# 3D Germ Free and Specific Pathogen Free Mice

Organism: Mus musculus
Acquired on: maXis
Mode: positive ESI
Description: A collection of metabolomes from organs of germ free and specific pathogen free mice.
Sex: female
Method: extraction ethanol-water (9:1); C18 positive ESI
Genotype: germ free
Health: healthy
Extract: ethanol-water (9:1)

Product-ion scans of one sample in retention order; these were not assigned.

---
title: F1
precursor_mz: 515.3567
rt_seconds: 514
mz: [88.084, 127.046, 139.026, 173.138, 184.128, 190.162, 191.166, 223.062, 233.091, 239.050, 258.184, 283.254, 299.208, 340.689, 404.222, 471.214, 513.342, 515.354]
intensity: [120, 132, 123, 142, 173, 137, 180, 149, 130, 130, 128, 142, 152, 152, 128, 130, 128, 999]

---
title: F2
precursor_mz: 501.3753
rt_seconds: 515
mz: [81.079, 101.071, 167.085, 170.977, 179.145, 284.263, 285.228, 339.303, 351.301, 359.214, 367.241, 369.145, 391.200, 439.341, 455.481, 457.273, 458.345, 501.376]
intensity: [68, 64, 65, 58, 59, 56, 66, 54, 60, 54, 60, 62, 64, 72, 67, 97, 61, 999]

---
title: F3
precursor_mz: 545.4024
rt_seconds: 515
mz: [151.080, 193.095, 203.102, 221.010, 259.089, 263.056, 263.197, 283.252, 288.210, 331.296, 353.267, 420.293, 437.230, 463.008, 527.185, 543.271, 543.390, 545.401]
intensity: [132, 113, 109, 115, 98, 126, 124, 160, 100, 115, 128, 102, 111, 111, 107, 107, 117, 999]

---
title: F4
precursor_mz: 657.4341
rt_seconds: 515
mz: [149.065, 161.086, 163.114, 267.125, 268.130, 323.184, 324.189, 376.326, 379.251, 385.180, 415.174, 433.185, 434.188, 471.241, 489.248, 527.307, 528.306, 616.178]
intensity: [133, 114, 152, 972, 152, 999, 200, 96, 77, 72, 475, 176, 181, 189, 245, 151, 109, 83]

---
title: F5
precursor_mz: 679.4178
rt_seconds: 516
mz: [164.120, 184.075, 267.124, 268.124, 269.130, 323.183, 324.186, 377.243, 400.167, 433.200, 449.312, 472.240, 474.469, 528.297, 566.079, 670.281, 677.418, 679.418]
intensity: [12, 22, 14, 10, 8, 11, 11, 8, 8, 10, 8, 9, 8, 13, 8, 8, 20, 999]

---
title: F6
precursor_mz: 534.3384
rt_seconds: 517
mz: [111.050, 154.088, 222.111, 224.123, 282.276, 334.316, 337.154, 364.177, 369.278, 417.246, 417.790, 422.213, 423.218, 424.218, 478.271, 479.254, 531.360, 534.337]
intensity: [86, 83, 209, 87, 66, 69, 82, 115, 75, 91, 71, 325, 100, 72, 77, 82, 68, 999]

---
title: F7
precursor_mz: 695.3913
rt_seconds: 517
mz: [158.972, 160.084, 164.936, 242.288, 246.121, 280.214, 291.133, 296.188, 307.020, 310.089, 350.169, 392.329, 534.393, 647.494, 657.288, 659.277, 693.398, 695.390]
intensity: [123, 132, 126, 106, 110, 136, 115, 136, 119, 104, 102, 126, 130, 112, 104, 104, 123, 999]

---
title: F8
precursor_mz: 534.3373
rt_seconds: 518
mz: [133.973, 242.838, 251.057, 270.150, 278.175, 331.212, 335.215, 363.181, 366.147, 376.170, 422.214, 423.219, 440.027, 441.233, 455.086, 494.272, 497.282, 534.341]
intensity: [73, 54, 57, 60, 64, 59, 59, 118, 103, 67, 222, 257, 65, 73, 56, 66, 108, 999]

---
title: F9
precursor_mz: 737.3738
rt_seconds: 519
mz: [128.157, 184.075, 185.084, 273.046, 325.169, 345.249, 361.276, 377.296, 395.215, 407.228, 409.164, 413.207, 679.414, 680.425, 680.711, 681.415, 698.306, 734.381]
intensity: [107, 232, 96, 102, 96, 106, 107, 104, 98, 204, 94, 106, 999, 313, 104, 166, 106, 92]

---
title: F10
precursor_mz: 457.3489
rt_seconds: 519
mz: [76.943, 91.061, 96.932, 102.061, 164.930, 165.092, 177.036, 187.153, 189.179, 251.715, 261.182, 313.254, 323.158, 331.302, 339.153, 423.428, 445.255, 457.350]
intensity: [53, 35, 49, 40, 35, 44, 44, 55, 44, 50, 37, 49, 44, 40, 36, 35, 38, 999]

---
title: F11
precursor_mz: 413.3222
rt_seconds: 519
mz: [91.065, 97.073, 121.038, 123.087, 123.124, 126.974, 133.109, 137.064, 152.066, 160.086, 170.800, 184.014, 195.061, 214.122, 273.171, 331.295, 362.672, 413.320]
intensity: [53, 43, 52, 121, 40, 39, 41, 40, 42, 51, 43, 43, 44, 39, 39, 41, 47, 999]

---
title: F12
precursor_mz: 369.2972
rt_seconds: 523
mz: [79.065, 85.074, 93.079, 95.093, 97.110, 107.093, 136.091, 137.102, 166.133, 183.187, 184.190, 235.117, 251.072, 295.288, 310.113, 324.326, 325.335, 369.296]
intensity: [88, 100, 85, 90, 114, 93, 100, 115, 117, 102, 115, 87, 85, 88, 129, 477, 287, 999]

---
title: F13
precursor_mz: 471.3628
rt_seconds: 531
mz: [120.992, 133.102, 135.006, 159.114, 162.033, 203.093, 237.181, 251.054, 270.179, 307.106, 333.284, 336.300, 339.153, 363.184, 411.221, 454.429, 469.325, 471.362]
intensity: [115, 113, 101, 105, 105, 118, 156, 170, 109, 197, 101, 128, 103, 136, 113, 122, 103, 999]

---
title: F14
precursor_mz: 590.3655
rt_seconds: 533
mz: [79.072, 93.083, 188.156, 192.143, 235.137, 244.133, 245.130, 260.124, 262.144, 280.156, 336.220, 371.064, 418.219, 470.320, 471.270, 530.348, 531.347, 590.363]
intensity: [67, 78, 67, 69, 132, 130, 92, 80, 134, 309, 70, 77, 168, 107, 95, 219, 134, 999]

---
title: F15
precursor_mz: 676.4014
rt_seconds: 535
mz: [175.061, 184.075, 190.123, 200.861, 226.121, 241.094, 260.171, 288.165, 304.161, 314.297, 332.171, 416.271, 477.314, 557.362, 616.384, 617.354, 674.383, 676.397]
intensity: [136, 150, 172, 138, 131, 134, 131, 141, 153, 160, 155, 136, 143, 138, 210, 169, 176, 999]

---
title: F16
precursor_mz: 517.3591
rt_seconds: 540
mz: [107.055, 195.072, 216.023, 226.085, 248.132, 283.273, 304.157, 311.203, 321.121, 321.186, 347.247, 400.290, 405.240, 461.302, 515.315, 515.388, 515.455, 517.356]
intensity: [202, 112, 118, 125, 114, 107, 134, 111, 125, 123, 114, 114, 173, 109, 120, 999, 187, 508]

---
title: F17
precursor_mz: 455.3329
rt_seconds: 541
mz: [159.117, 187.155, 189.102, 208.026, 217.038, 231.117, 234.136, 237.218, 256.261, 263.013, 280.100, 349.176, 372.206, 381.273, 413.256, 413.291, 417.290, 455.331]
intensity: [135, 151, 108, 128, 222, 117, 119, 121, 115, 103, 108, 110, 119, 126, 108, 115, 115, 999]

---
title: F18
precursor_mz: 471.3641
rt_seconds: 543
mz: [129.097, 131.085, 132.107, 138.076, 143.101, 158.941, 162.913, 179.102, 252.113, 283.919, 292.813, 312.231, 353.124, 412.282, 429.359, 460.547, 469.250, 471.364]
intensity: [85, 108, 87, 92, 88, 92, 114, 105, 87, 121, 105, 92, 85, 126, 96, 88, 96, 999]

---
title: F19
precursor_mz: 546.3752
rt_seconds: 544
mz: [94.075, 151.121, 225.074, 243.065, 244.135, 374.222, 377.193, 378.221, 405.329, 434.254, 434.294, 487.284, 489.324, 543.291, 543.380, 544.302, 544.357, 546.375]
intensity: [122, 115, 117, 128, 122, 113, 106, 182, 110, 317, 126, 113, 152, 165, 170, 136, 133, 999]

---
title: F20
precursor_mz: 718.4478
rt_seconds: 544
mz: [123.082, 222.896, 242.297, 275.103, 365.312, 546.300, 547.360, 569.356, 598.407, 604.322, 607.311, 658.431, 659.433, 659.583, 715.440, 716.421, 716.458, 718.445]
intensity: [104, 102, 116, 89, 94, 145, 98, 102, 158, 105, 97, 344, 140, 91, 120, 98, 124, 999]

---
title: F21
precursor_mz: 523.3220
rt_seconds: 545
mz: [99.124, 140.070, 153.062, 166.097, 192.139, 194.151, 220.097, 236.129, 247.132, 264.124, 265.123, 282.140, 298.161, 303.827, 318.181, 365.920, 521.316, 523.321]
intensity: [77, 77, 81, 77, 125, 80, 80, 128, 93, 127, 92, 92, 80, 89, 78, 77, 195, 999]

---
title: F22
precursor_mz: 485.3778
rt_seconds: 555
mz: [125.103, 129.076, 133.088, 135.123, 139.157, 162.910, 171.127, 179.080, 227.090, 229.153, 249.823, 269.193, 288.951, 319.259, 343.138, 380.251, 462.912, 485.381]
intensity: [112, 140, 101, 97, 150, 129, 94, 92, 86, 101, 105, 92, 94, 116, 95, 105, 123, 999]

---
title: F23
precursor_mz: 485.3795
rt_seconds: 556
mz: [103.071, 109.108, 221.125, 252.138, 279.120, 283.263, 313.272, 314.167, 326.224, 345.165, 359.209, 372.386, 379.300, 382.294, 434.661, 441.296, 483.368, 485.379]
intensity: [142, 153, 127, 177, 148, 121, 166, 148, 132, 142, 116, 142, 177, 124, 163, 129, 140, 999]

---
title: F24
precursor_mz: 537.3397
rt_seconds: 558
mz: [111.864, 123.045, 167.074, 175.079, 213.076, 236.129, 239.092, 248.127, 254.143, 294.091, 296.147, 315.172, 364.181, 425.217, 477.314, 535.329, 535.409, 537.339]
intensity: [141, 125, 177, 124, 734, 244, 182, 120, 186, 133, 154, 127, 120, 143, 129, 207, 133, 999]

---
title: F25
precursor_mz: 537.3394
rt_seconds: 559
mz: [151.044, 177.060, 185.084, 193.053, 208.133, 210.124, 213.074, 213.092, 236.129, 254.139, 267.128, 267.283, 282.277, 297.164, 299.304, 477.324, 535.325, 537.339]
intensity: [182, 162, 172, 376, 216, 148, 264, 222, 336, 374, 274, 168, 192, 156, 186, 198, 378, 999]

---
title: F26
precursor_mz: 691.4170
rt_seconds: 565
mz: [79.914, 146.103, 190.910, 244.843, 255.076, 279.129, 281.129, 381.294, 394.820, 402.157, 419.278, 439.218, 479.316, 563.378, 596.217, 687.511, 689.442, 691.415]
intensity: [96, 99, 113, 93, 95, 93, 124, 101, 101, 95, 93, 99, 96, 99, 98, 115, 160, 999]

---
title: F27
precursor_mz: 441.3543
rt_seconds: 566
mz: [87.055, 105.038, 123.054, 136.061, 155.088, 184.073, 184.897, 209.968, 224.019, 230.033, 231.210, 328.192, 329.187, 347.102, 407.340, 424.996, 436.535, 441.355]
intensity: [87, 72, 87, 104, 86, 79, 77, 79, 93, 81, 77, 88, 108, 74, 93, 79, 93, 999]

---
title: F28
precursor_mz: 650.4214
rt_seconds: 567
mz: [182.080, 191.130, 284.113, 284.151, 396.275, 434.291, 456.293, 478.271, 508.396, 568.413, 569.422, 590.402, 591.400, 592.413, 593.407, 601.221, 647.439, 650.423]
intensity: [135, 129, 137, 227, 206, 186, 135, 147, 143, 231, 229, 920, 341, 202, 153, 131, 210, 999]

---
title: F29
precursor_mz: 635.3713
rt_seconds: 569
mz: [209.083, 210.085, 211.099, 213.096, 251.094, 251.132, 263.106, 271.117, 277.223, 279.159, 325.164, 358.060, 386.338, 572.381, 573.383, 632.414, 633.412, 635.374]
intensity: [452, 337, 483, 203, 589, 337, 249, 240, 234, 206, 282, 206, 225, 316, 237, 789, 999, 598]

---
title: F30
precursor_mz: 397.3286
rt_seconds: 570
mz: [97.069, 101.071, 107.091, 110.111, 124.088, 150.004, 181.191, 186.984, 215.121, 227.858, 231.065, 231.095, 263.265, 286.218, 296.303, 326.195, 368.842, 397.327]
intensity: [132, 143, 103, 85, 79, 81, 79, 97, 93, 91, 89, 87, 101, 108, 83, 89, 124, 999]

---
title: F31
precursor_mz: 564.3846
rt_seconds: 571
mz: [218.114, 219.060, 240.127, 258.135, 274.190, 291.156, 319.115, 335.014, 350.180, 370.262, 375.323, 392.245, 482.380, 483.388, 503.388, 504.363, 505.368, 564.387]
intensity: [245, 149, 254, 264, 182, 170, 154, 145, 159, 310, 173, 215, 453, 243, 147, 999, 329, 672]

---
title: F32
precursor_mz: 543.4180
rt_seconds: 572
mz: [110.063, 156.069, 165.060, 167.073, 183.071, 184.071, 185.080, 197.092, 227.103, 258.137, 311.151, 358.163, 370.258, 414.445, 419.861, 434.247, 482.386, 543.421]
intensity: [151, 110, 139, 131, 170, 107, 170, 87, 94, 171, 95, 90, 126, 92, 89, 130, 227, 999]

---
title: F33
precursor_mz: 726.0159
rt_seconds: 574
mz: [85.067, 137.113, 176.167, 177.120, 186.127, 215.143, 233.173, 239.237, 244.157, 273.188, 287.178, 389.254, 445.272, 488.324, 561.354, 564.415, 723.422, 724.423]
intensity: [417, 395, 340, 340, 774, 741, 708, 373, 373, 999, 384, 555, 494, 340, 406, 340, 670, 692]

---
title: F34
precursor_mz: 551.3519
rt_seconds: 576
mz: [137.066, 139.084, 165.061, 167.074, 183.068, 183.104, 185.085, 186.086, 189.020, 243.094, 349.201, 379.204, 437.214, 439.228, 489.317, 491.322, 549.334, 551.352]
intensity: [300, 127, 224, 386, 510, 104, 261, 160, 137, 106, 99, 125, 351, 277, 190, 184, 693, 999]

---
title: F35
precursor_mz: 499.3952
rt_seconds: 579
mz: [121.075, 137.067, 146.916, 149.129, 165.138, 189.014, 211.096, 212.163, 217.044, 248.982, 311.290, 335.327, 399.247, 451.361, 457.276, 481.355, 482.298, 499.395]
intensity: [142, 125, 171, 101, 131, 105, 103, 109, 112, 129, 110, 149, 138, 103, 175, 110, 110, 999]

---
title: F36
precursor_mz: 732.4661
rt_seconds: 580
mz: [88.057, 117.095, 175.132, 233.177, 234.164, 306.169, 307.171, 324.227, 336.201, 339.153, 339.285, 341.228, 560.384, 671.471, 672.448, 673.457, 729.490, 732.464]
intensity: [101, 104, 106, 115, 131, 195, 160, 103, 136, 101, 109, 109, 124, 145, 317, 213, 135, 999]

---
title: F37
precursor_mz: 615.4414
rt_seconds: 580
mz: [140.959, 156.846, 184.893, 188.111, 217.894, 239.099, 253.118, 266.137, 284.140, 294.138, 344.212, 363.214, 377.219, 385.304, 437.283, 446.304, 497.278, 615.445]
intensity: [144, 149, 219, 152, 144, 156, 140, 125, 154, 140, 156, 128, 140, 135, 149, 156, 137, 999]

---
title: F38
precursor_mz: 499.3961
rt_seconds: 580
mz: [125.093, 159.142, 161.144, 162.913, 197.042, 206.984, 209.103, 252.881, 252.928, 303.142, 315.270, 398.241, 416.174, 437.200, 441.199, 457.281, 497.255, 499.394]
intensity: [92, 103, 73, 100, 64, 68, 92, 73, 79, 80, 70, 68, 74, 76, 98, 68, 80, 999]

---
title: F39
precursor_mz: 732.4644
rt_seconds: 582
mz: [120.981, 184.076, 217.076, 231.107, 260.165, 306.171, 324.183, 345.128, 361.103, 371.722, 473.360, 565.373, 612.413, 670.426, 672.438, 673.451, 730.452, 732.465]
intensity: [54, 144, 54, 51, 62, 135, 52, 59, 51, 54, 56, 68, 66, 54, 129, 84, 86, 999]

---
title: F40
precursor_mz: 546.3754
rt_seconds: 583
mz: [103.061, 137.067, 149.066, 167.069, 181.049, 184.074, 222.114, 223.118, 293.173, 294.174, 295.184, 374.235, 377.152, 391.280, 418.692, 434.247, 544.425, 546.380]
intensity: [66, 102, 74, 71, 100, 94, 162, 121, 999, 136, 64, 90, 66, 167, 71, 77, 73, 373]

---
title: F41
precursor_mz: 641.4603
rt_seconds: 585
mz: [207.140, 260.132, 262.151, 278.141, 279.141, 280.153, 281.137, 281.162, 296.149, 311.291, 408.274, 467.291, 472.266, 477.317, 478.321, 532.283, 584.393, 639.433]
intensity: [252, 301, 225, 559, 245, 925, 321, 384, 306, 225, 241, 328, 408, 999, 446, 225, 317, 559]

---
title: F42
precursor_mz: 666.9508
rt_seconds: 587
mz: [87.053, 117.097, 139.081, 177.134, 200.124, 203.130, 229.146, 261.173, 262.178, 319.214, 351.214, 435.365, 463.309, 465.342, 533.328, 664.436, 664.482, 665.450]
intensity: [715, 348, 380, 390, 600, 999, 555, 353, 426, 486, 316, 321, 325, 385, 440, 692, 325, 568]

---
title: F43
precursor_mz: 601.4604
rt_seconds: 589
mz: [134.097, 164.923, 204.915, 220.968, 221.133, 237.129, 263.129, 271.170, 275.192, 347.180, 370.134, 374.995, 375.314, 385.226, 431.342, 507.342, 598.411, 601.461]
intensity: [96, 94, 94, 82, 91, 96, 162, 119, 103, 86, 93, 124, 129, 101, 120, 84, 120, 999]

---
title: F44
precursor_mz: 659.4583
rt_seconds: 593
mz: [125.075, 191.119, 195.110, 223.142, 237.106, 269.152, 335.268, 353.205, 418.270, 465.332, 487.319, 547.329, 551.336, 577.452, 599.436, 600.441, 624.468, 659.458]
intensity: [124, 141, 136, 177, 154, 138, 173, 196, 115, 223, 180, 203, 117, 140, 417, 186, 120, 999]

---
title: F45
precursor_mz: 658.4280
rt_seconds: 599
mz: [266.167, 271.110, 274.142, 288.138, 292.150, 303.242, 465.326, 486.293, 487.286, 497.184, 548.328, 577.454, 595.447, 598.411, 599.428, 655.469, 656.451, 658.422]
intensity: [146, 140, 201, 180, 155, 146, 170, 155, 153, 151, 157, 231, 159, 168, 276, 244, 271, 999]

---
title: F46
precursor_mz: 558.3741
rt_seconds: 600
mz: [149.068, 167.072, 195.099, 205.172, 223.100, 234.119, 236.123, 249.117, 269.141, 296.166, 318.246, 334.134, 403.481, 499.357, 500.368, 503.283, 515.313, 558.377]
intensity: [247, 320, 208, 205, 195, 304, 304, 218, 275, 205, 237, 211, 202, 208, 330, 211, 224, 999]

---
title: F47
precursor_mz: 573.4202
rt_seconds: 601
mz: [177.091, 193.122, 194.148, 220.097, 241.070, 247.106, 248.091, 248.129, 295.187, 331.239, 359.229, 400.236, 460.265, 461.296, 461.361, 462.297, 571.412, 573.421]
intensity: [239, 131, 113, 90, 92, 171, 113, 88, 98, 122, 261, 112, 97, 301, 109, 128, 90, 999]

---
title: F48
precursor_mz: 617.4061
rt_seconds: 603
mz: [99.093, 133.105, 157.124, 165.928, 177.113, 206.147, 242.286, 255.203, 273.207, 284.806, 288.831, 475.374, 487.335, 570.186, 572.952, 615.443, 615.576, 617.403]
intensity: [127, 122, 413, 135, 124, 184, 120, 155, 115, 220, 118, 135, 144, 118, 120, 169, 393, 999]

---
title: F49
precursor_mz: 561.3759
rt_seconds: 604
mz: [59.048, 173.081, 237.112, 281.136, 284.023, 301.238, 321.128, 337.123, 397.009, 450.244, 451.263, 475.348, 515.321, 544.217, 558.372, 559.380, 559.432, 561.374]
intensity: [107, 152, 452, 105, 112, 104, 118, 109, 105, 145, 125, 105, 121, 110, 128, 460, 131, 999]

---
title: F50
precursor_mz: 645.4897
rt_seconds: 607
mz: [80.955, 154.191, 164.931, 263.128, 267.094, 281.139, 282.142, 284.852, 357.201, 408.377, 410.271, 535.294, 561.387, 564.666, 587.392, 631.229, 643.388, 645.489]
intensity: [89, 85, 83, 111, 86, 109, 104, 89, 118, 86, 99, 165, 95, 107, 154, 98, 94, 999]

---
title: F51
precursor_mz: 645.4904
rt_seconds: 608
mz: [89.071, 140.908, 146.914, 181.224, 184.898, 203.108, 203.127, 204.990, 267.260, 366.145, 404.362, 432.315, 444.321, 455.970, 473.115, 602.971, 642.477, 645.492]
intensity: [122, 134, 108, 128, 108, 124, 118, 110, 120, 136, 110, 172, 116, 128, 124, 112, 108, 999]

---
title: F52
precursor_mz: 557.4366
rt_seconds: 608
mz: [131.092, 140.071, 272.161, 279.160, 284.815, 290.116, 295.026, 300.066, 302.838, 305.243, 332.208, 419.397, 429.875, 441.280, 443.316, 531.581, 541.536, 557.438]
intensity: [77, 63, 64, 72, 77, 84, 73, 111, 71, 88, 75, 80, 63, 72, 64, 80, 90, 999]

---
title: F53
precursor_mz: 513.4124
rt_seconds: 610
mz: [159.017, 193.972, 231.105, 274.276, 327.223, 336.803, 338.816, 348.141, 363.786, 366.187, 371.168, 425.796, 428.277, 431.385, 469.324, 471.086, 499.262, 513.412]
intensity: [55, 39, 37, 35, 46, 41, 39, 40, 34, 41, 38, 35, 41, 40, 62, 35, 48, 999]

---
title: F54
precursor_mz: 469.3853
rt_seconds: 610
mz: [141.073, 155.118, 162.921, 172.115, 208.092, 237.920, 242.291, 247.161, 273.168, 281.166, 307.801, 307.860, 357.133, 363.404, 363.786, 385.176, 427.319, 469.385]
intensity: [90, 68, 72, 71, 75, 77, 69, 80, 87, 99, 69, 77, 74, 65, 65, 66, 69, 999]

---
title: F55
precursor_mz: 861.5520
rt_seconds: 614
mz: [149.064, 267.126, 415.176, 416.177, 471.237, 472.240, 527.301, 528.305, 563.227, 581.238, 582.240, 583.361, 619.285, 637.298, 675.359, 731.414, 732.421, 861.556]
intensity: [99, 102, 840, 290, 619, 301, 999, 301, 166, 500, 235, 174, 217, 359, 205, 215, 143, 182]

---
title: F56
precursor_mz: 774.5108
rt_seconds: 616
mz: [184.078, 277.106, 307.175, 316.151, 317.173, 334.159, 335.168, 344.187, 395.362, 605.402, 712.471, 714.486, 715.495, 716.435, 716.490, 765.105, 772.493, 774.511]
intensity: [66, 46, 40, 62, 41, 76, 56, 65, 43, 52, 58, 68, 44, 41, 41, 55, 141, 999]

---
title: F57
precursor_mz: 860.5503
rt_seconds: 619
mz: [111.064, 116.080, 157.115, 175.134, 189.080, 200.138, 274.931, 354.950, 415.176, 446.876, 471.236, 527.299, 572.367, 589.379, 688.461, 691.433, 858.546, 860.547]
intensity: [149, 143, 171, 160, 145, 206, 138, 136, 134, 140, 165, 213, 134, 143, 167, 136, 259, 999]

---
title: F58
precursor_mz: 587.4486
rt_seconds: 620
mz: [137.062, 177.093, 178.099, 193.122, 194.120, 211.062, 213.076, 237.145, 297.198, 309.203, 309.369, 310.205, 335.218, 337.236, 361.213, 469.347, 479.262, 531.362]
intensity: [104, 999, 165, 145, 137, 157, 212, 128, 103, 200, 129, 110, 229, 191, 148, 169, 282, 132]

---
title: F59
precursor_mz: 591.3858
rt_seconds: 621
mz: [121.066, 165.057, 177.091, 193.056, 194.130, 211.064, 212.061, 213.076, 310.312, 327.337, 335.223, 418.223, 419.236, 420.242, 479.257, 531.365, 532.363, 591.386]
intensity: [126, 135, 191, 187, 120, 490, 116, 121, 257, 168, 123, 121, 373, 190, 151, 403, 211, 999]

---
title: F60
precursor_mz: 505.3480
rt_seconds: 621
mz: [117.099, 153.014, 157.130, 163.091, 183.067, 232.130, 245.952, 253.137, 297.074, 305.076, 335.218, 360.141, 393.227, 415.250, 467.377, 503.281, 503.409, 505.348]
intensity: [138, 131, 120, 135, 147, 153, 122, 138, 129, 147, 223, 140, 381, 138, 149, 999, 126, 778]

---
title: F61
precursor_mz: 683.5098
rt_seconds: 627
mz: [109.073, 115.086, 164.075, 228.086, 228.967, 245.138, 272.133, 279.134, 290.142, 306.134, 308.153, 495.268, 519.370, 520.372, 574.322, 639.456, 680.452, 681.413]
intensity: [241, 232, 219, 326, 257, 241, 360, 250, 229, 279, 999, 244, 842, 219, 332, 219, 244, 241]

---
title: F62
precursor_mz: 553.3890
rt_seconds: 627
mz: [133.088, 145.096, 151.151, 183.209, 184.897, 190.170, 190.936, 228.090, 240.059, 315.292, 385.179, 415.344, 550.634, 551.357, 551.524, 551.633, 551.698, 553.385]
intensity: [165, 187, 140, 167, 150, 135, 167, 162, 135, 140, 137, 145, 341, 223, 145, 300, 162, 999]

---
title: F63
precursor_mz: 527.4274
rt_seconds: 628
mz: [145.031, 175.095, 188.911, 190.904, 197.113, 200.955, 313.175, 322.941, 363.810, 407.250, 413.261, 439.353, 469.008, 485.335, 521.537, 525.284, 525.413, 527.429]
intensity: [88, 98, 96, 129, 90, 106, 108, 103, 108, 103, 98, 137, 116, 95, 96, 95, 139, 999]

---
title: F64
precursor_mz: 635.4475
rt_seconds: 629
mz: [241.073, 254.290, 255.292, 284.814, 297.057, 409.183, 409.237, 418.254, 505.312, 510.563, 521.303, 522.311, 523.323, 524.330, 527.084, 632.398, 633.430, 635.448]
intensity: [76, 73, 76, 100, 73, 95, 75, 75, 131, 93, 217, 84, 117, 211, 83, 80, 519, 999]

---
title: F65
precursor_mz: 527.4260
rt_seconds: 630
mz: [87.062, 123.043, 190.912, 192.899, 213.155, 301.035, 304.979, 333.209, 342.772, 360.224, 369.145, 371.252, 385.266, 450.953, 482.985, 483.391, 500.987, 527.425]
intensity: [81, 71, 89, 70, 83, 76, 86, 65, 64, 64, 69, 64, 76, 64, 67, 69, 66, 999]

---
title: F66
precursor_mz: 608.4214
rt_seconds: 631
mz: [92.098, 151.046, 165.067, 169.106, 221.051, 223.063, 301.133, 310.310, 450.291, 494.273, 495.290, 496.299, 569.428, 604.453, 605.400, 605.443, 606.410, 608.420]
intensity: [226, 236, 223, 213, 290, 356, 216, 226, 226, 263, 749, 323, 230, 356, 946, 300, 479, 999]

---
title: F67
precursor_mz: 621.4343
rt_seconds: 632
mz: [97.104, 102.073, 190.903, 206.121, 209.077, 249.184, 264.126, 352.923, 371.156, 395.168, 453.329, 573.349, 601.360, 617.905, 618.895, 619.363, 619.437, 621.432]
intensity: [107, 104, 109, 107, 95, 95, 128, 92, 100, 100, 94, 197, 94, 104, 94, 359, 243, 999]

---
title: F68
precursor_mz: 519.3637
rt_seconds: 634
mz: [123.045, 134.111, 207.112, 207.184, 234.955, 237.151, 305.148, 305.204, 363.173, 407.239, 408.249, 429.252, 434.871, 515.415, 516.366, 517.374, 517.444, 519.363]
intensity: [116, 112, 150, 127, 112, 127, 133, 114, 140, 462, 167, 146, 121, 118, 131, 258, 146, 999]

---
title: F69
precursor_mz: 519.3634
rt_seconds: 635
mz: [95.101, 121.110, 129.083, 189.015, 190.905, 203.104, 285.848, 301.162, 407.237, 408.240, 439.885, 463.324, 481.378, 516.328, 516.357, 517.336, 517.381, 519.363]
intensity: [62, 65, 55, 76, 101, 57, 55, 56, 312, 168, 72, 56, 58, 113, 61, 102, 201, 999]

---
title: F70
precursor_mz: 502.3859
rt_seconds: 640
mz: [97.108, 135.005, 136.054, 138.916, 161.061, 181.108, 199.118, 221.139, 228.105, 245.113, 260.132, 278.134, 301.013, 301.202, 372.253, 390.258, 457.278, 502.389]
intensity: [390, 383, 438, 376, 390, 493, 657, 383, 431, 759, 657, 678, 404, 363, 691, 390, 999, 712]

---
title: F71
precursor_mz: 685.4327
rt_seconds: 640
mz: [87.055, 102.135, 138.097, 186.127, 190.901, 203.127, 209.076, 221.139, 306.132, 309.133, 315.241, 372.136, 530.328, 574.331, 624.476, 682.326, 683.409, 685.430]
intensity: [191, 200, 182, 191, 285, 291, 188, 203, 231, 282, 182, 182, 216, 206, 197, 261, 261, 999]

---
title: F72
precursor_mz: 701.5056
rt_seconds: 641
mz: [191.111, 196.884, 216.927, 229.145, 262.173, 265.107, 313.100, 335.834, 376.186, 397.841, 528.390, 669.936, 679.152, 681.986, 698.444, 698.952, 699.435, 701.506]
intensity: [117, 108, 99, 101, 101, 98, 110, 98, 98, 105, 98, 101, 103, 111, 226, 122, 106, 999]

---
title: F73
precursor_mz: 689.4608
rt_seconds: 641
mz: [140.905, 184.897, 197.085, 227.205, 303.215, 309.133, 315.189, 315.959, 350.801, 413.244, 439.094, 463.312, 619.422, 632.441, 686.443, 687.182, 687.465, 689.461]
intensity: [149, 107, 92, 87, 92, 164, 86, 95, 95, 99, 89, 90, 87, 96, 247, 92, 131, 999]

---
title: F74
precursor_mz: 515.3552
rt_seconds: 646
mz: [99.051, 107.969, 144.871, 184.900, 197.082, 237.142, 258.264, 291.167, 318.789, 349.210, 393.014, 416.938, 473.405, 512.433, 513.243, 513.293, 513.407, 515.356]
intensity: [143, 148, 155, 134, 130, 128, 125, 130, 125, 134, 130, 161, 193, 161, 137, 148, 172, 999]
